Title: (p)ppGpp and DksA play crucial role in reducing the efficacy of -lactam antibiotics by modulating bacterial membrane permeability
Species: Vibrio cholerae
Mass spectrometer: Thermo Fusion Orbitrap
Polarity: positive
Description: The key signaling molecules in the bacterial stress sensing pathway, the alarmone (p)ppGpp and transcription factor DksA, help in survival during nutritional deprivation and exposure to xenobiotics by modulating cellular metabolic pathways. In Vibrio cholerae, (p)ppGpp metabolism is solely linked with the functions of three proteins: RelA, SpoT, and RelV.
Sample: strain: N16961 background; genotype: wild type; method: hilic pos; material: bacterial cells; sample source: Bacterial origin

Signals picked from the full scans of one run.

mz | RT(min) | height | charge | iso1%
244.250 | 5.65 | 6.3e3 | - | -
159.113 | 5.68 | 6.3e4 | - | -
216.226 | 5.68 | 5.5e4 | - | -
263.070 | 5.68 | 5.4e4 | - | -
204.159 | 5.68 | 2.9e4 | - | -
329.164 | 5.68 | 2.7e4 | - | -
174.149 | 5.68 | 2.0e4 | - | -
124.024 | 5.68 | 1.7e4 | - | -
199.039 | 5.68 | 1.6e4 | - | -
338.981 | 5.68 | 1.3e4 | - | -
146.081 | 5.68 | 8.2e3 | - | -
145.134 | 5.68 | 6.9e3 | - | -
127.098 | 5.68 | 6.0e3 | - | -
318.855 | 5.71 | 7.9e4 | - | -
296.873 | 5.71 | 7.5e4 | - | -
406.918 | 5.71 | 6.0e4 | - | -
244.923 | 5.71 | 6.0e4 | - | -
444.874 | 5.71 | 5.9e4 | - | -
336.827 | 5.71 | 5.5e4 | - | -
482.830 | 5.71 | 5.3e4 | - | -
466.856 | 5.71 | 5.1e4 | - | -
280.899 | 5.71 | 4.5e4 | - | -
408.762 | 5.71 | 4.2e4 | - | -
428.900 | 5.71 | 4.1e4 | - | -
410.759 | 5.71 | 4.1e4 | - | -
390.944 | 5.71 | 3.9e4 | - | -
394.785 | 5.71 | 3.7e4 | - | -
392.788 | 5.71 | 3.7e4 | - | -
320.853 | 5.71 | 3.6e4 | - | -
298.871 | 5.71 | 3.6e4 | - | -
484.691 | 5.71 | 3.0e4 | - | -
468.717 | 5.71 | 2.5e4 | - | -
466.720 | 5.71 | 2.4e4 | - | -
262.895 | 5.71 | 2.3e4 | - | -
482.694 | 5.71 | 2.3e4 | - | -
542.650 | 5.71 | 1.9e4 | - | -
486.689 | 5.71 | 1.8e4 | - | -
203.139 | 5.71 | 1.8e4 | - | -
361.848 | 5.71 | 1.7e4 | - | -
282.897 | 5.71 | 1.5e4 | - | -
470.715 | 5.71 | 1.5e4 | - | -
226.002 | 5.71 | 1.3e4 | - | -
560.621 | 5.71 | 1.2e4 | - | -
378.811 | 5.71 | 1.1e4 | - | -
556.627 | 5.71 | 1.1e4 | - | -
320.909 | 5.71 | 1.1e4 | - | -
540.653 | 5.71 | 8.9e3 | - | -
101.107 | 5.71 | 8.6e3 | - | -
435.781 | 5.71 | 8.1e3 | - | -
632.556 | 5.71 | 8.0e3 | - | -
307.918 | 5.71 | 7.9e3 | - | -
224.793 | 5.71 | 7.6e3 | - | -
246.921 | 5.71 | 7.4e3 | - | -
337.314 | 5.71 | 6.1e3 | - | -
136.112 | 5.71 | 6.0e3 | - | -
158.012 | 5.74 | 8.3e4 | - | -
213.207 | 5.74 | 5.3e4 | - | -
228.171 | 5.74 | 3.8e4 | - | -
127.050 | 5.74 | 1.8e4 | - | -
323.892 | 5.74 | 1.8e4 | - | -
376.814 | 5.74 | 1.6e4 | - | -
412.757 | 5.74 | 1.4e4 | - | -
544.647 | 5.74 | 1.3e4 | - | -
73.076 | 5.74 | 1.2e4 | - | -
396.783 | 5.74 | 1.2e4 | - | -
452.743 | 5.74 | 1.1e4 | - | -
175.108 | 5.74 | 1.0e4 | - | -
526.676 | 5.74 | 1.0e4 | - | -
434.313 | 5.74 | 7.8e3 | - | -
110.060 | 5.74 | 7.5e3 | - | -
196.952 | 5.77 | 4.7e4 | - | -
129.139 | 5.77 | 4.7e4 | - | -
199.001 | 5.77 | 3.8e4 | - | -
314.988 | 5.77 | 3.3e4 | - | -
199.192 | 5.77 | 2.7e4 | - | -
142.035 | 5.77 | 2.6e4 | - | -
184.045 | 5.77 | 1.6e4 | - | -
145.097 | 5.77 | 1.4e4 | - | -
204.220 | 5.77 | 1.3e4 | - | -
316.920 | 5.77 | 1.1e4 | - | -
213.934 | 5.77 | 1.1e4 | - | -
183.061 | 5.77 | 1.1e4 | - | -
154.005 | 5.77 | 1.1e4 | - | -
141.066 | 5.77 | 9.4e3 | - | -
202.969 | 5.77 | 9.3e3 | - | -
296.030 | 5.77 | 9.1e3 | - | -
300.202 | 5.77 | 8.9e3 | - | -
143.995 | 5.77 | 7.9e3 | - | -
264.253 | 5.77 | 7.9e3 | - | -
231.218 | 5.77 | 7.7e3 | - | -
225.207 | 5.77 | 7.5e3 | - | -
120.966 | 5.80 | 4.6e4 | - | -
120.102 | 5.80 | 4.0e4 | - | -
294.929 | 5.80 | 3.8e4 | - | -
112.112 | 5.80 | 2.0e4 | - | -
200.997 | 5.80 | 1.6e4 | - | -
220.902 | 5.80 | 1.6e4 | - | -
220.941 | 5.80 | 1.5e4 | - | -
180.978 | 5.80 | 1.5e4 | - | -
166.052 | 5.80 | 1.2e4 | - | -
217.118 | 5.80 | 1.0e4 | - | -
246.841 | 5.80 | 1.0e4 | - | -
112.979 | 5.80 | 1.0e4 | - | -
124.923 | 5.80 | 9.8e3 | - | -
211.192 | 5.80 | 9.6e3 | - | -
618.445 | 5.80 | 9.3e3 | - | -
390.918 | 5.80 | 8.5e3 | - | -
372.947 | 5.80 | 7.4e3 | - | -
204.928 | 5.80 | 7.3e3 | - | -
222.796 | 5.80 | 7.3e3 | - | -
141.139 | 5.80 | 7.2e3 | - | -
158.997 | 5.80 | 6.8e3 | - | -
345.738 | 5.80 | 6.4e3 | - | -
298.726 | 5.80 | 6.4e3 | - | -
248.838 | 5.80 | 6.0e3 | - | -
534.277 | 5.83 | 5.8e4 | 1 | 28
231.099 | 5.83 | 4.5e4 | - | -
236.915 | 5.83 | 3.6e4 | - | -
227.223 | 5.83 | 3.4e4 | - | -
242.795 | 5.83 | 2.3e4 | - | -
362.192 | 5.83 | 2.0e4 | - | -
414.618 | 5.83 | 1.8e4 | - | -
244.792 | 5.83 | 1.8e4 | - | -
226.821 | 5.83 | 1.6e4 | - | -
332.894 | 5.83 | 1.3e4 | - | -
572.233 | 5.83 | 1.3e4 | - | -
300.753 | 5.83 | 1.2e4 | - | -
388.920 | 5.83 | 1.2e4 | - | -
299.014 | 5.83 | 1.2e4 | - | -
270.885 | 5.83 | 1.1e4 | - | -
98.071 | 5.83 | 1.1e4 | - | -
528.538 | 5.83 | 1.1e4 | - | -
141.102 | 5.83 | 1.0e4 | - | -
324.741 | 5.83 | 9.9e3 | - | -
250.808 | 5.83 | 9.1e3 | - | -
266.753 | 5.83 | 8.9e3 | - | -
376.684 | 5.83 | 8.6e3 | - | -
117.114 | 5.83 | 8.5e3 | - | -
264.181 | 5.83 | 8.3e3 | - | -
116.107 | 5.83 | 7.7e3 | - | -
191.887 | 5.83 | 7.7e3 | - | -
452.322 | 5.83 | 7.6e3 | - | -
462.853 | 5.83 | 7.0e3 | - | -
620.442 | 5.83 | 6.9e3 | - | -
250.865 | 5.83 | 6.7e3 | - | -
320.722 | 5.83 | 6.5e3 | - | -
274.105 | 5.86 | 4.4e4 | - | -
209.128 | 5.86 | 3.0e4 | - | -
104.992 | 5.86 | 1.9e4 | - | -
98.919 | 5.86 | 1.6e4 | - | -
278.952 | 5.86 | 1.5e4 | - | -
318.725 | 5.86 | 1.5e4 | - | -
168.862 | 5.86 | 1.5e4 | - | -
332.182 | 5.86 | 1.4e4 | - | -
278.956 | 5.86 | 1.3e4 | - | -
363.710 | 5.86 | 1.3e4 | - | -
199.108 | 5.86 | 1.2e4 | - | -
125.107 | 5.86 | 1.2e4 | - | -
302.751 | 5.86 | 1.2e4 | - | -
324.711 | 5.86 | 1.1e4 | - | -
268.831 | 5.86 | 8.8e3 | - | -
384.696 | 5.86 | 8.3e3 | - | -
326.738 | 5.86 | 7.0e3 | - | -
263.249 | 5.86 | 6.2e3 | - | -
172.908 | 5.86 | 6.1e3 | - | -
160.901 | 5.88 | 7.0e4 | - | -
141.114 | 5.88 | 6.6e4 | - | -
127.123 | 5.88 | 4.6e4 | - | -
178.873 | 5.88 | 3.9e4 | - | -
262.912 | 5.88 | 2.7e4 | - | -
178.951 | 5.88 | 2.6e4 | - | -
289.923 | 5.88 | 2.2e4 | - | -
336.845 | 5.88 | 1.4e4 | - | -
316.727 | 5.88 | 1.4e4 | - | -
246.938 | 5.88 | 1.2e4 | - | -
162.900 | 5.88 | 1.2e4 | - | -
323.099 | 5.88 | 1.2e4 | - | -
320.871 | 5.88 | 1.1e4 | - | -
228.818 | 5.88 | 1.1e4 | - | -
144.928 | 5.88 | 9.9e3 | - | -
308.767 | 5.88 | 8.7e3 | - | -
155.118 | 5.88 | 8.1e3 | - | -
75.055 | 5.88 | 7.6e3 | - | -
223.119 | 5.91 | 6.0e4 | - | -
251.967 | 5.91 | 5.5e4 | - | -
275.160 | 5.91 | 3.2e4 | - | -
207.098 | 5.91 | 3.1e4 | - | -
78.956 | 5.91 | 2.3e4 | - | -
96.928 | 5.91 | 2.1e4 | - | -
191.103 | 5.91 | 1.4e4 | - | -
175.133 | 5.91 | 1.4e4 | - | -
235.921 | 5.91 | 8.1e3 | - | -
248.186 | 5.91 | 7.6e3 | - | -
139.148 | 5.91 | 7.1e3 | - | -
153.127 | 5.91 | 6.4e3 | - | -
786.164 | 5.94 | 8.9e4 | 1 | 30
261.145 | 5.94 | 7.2e4 | - | -
139.098 | 5.94 | 4.4e4 | - | -
810.133 | 5.94 | 3.4e4 | - | -
348.177 | 5.94 | 2.7e4 | - | -
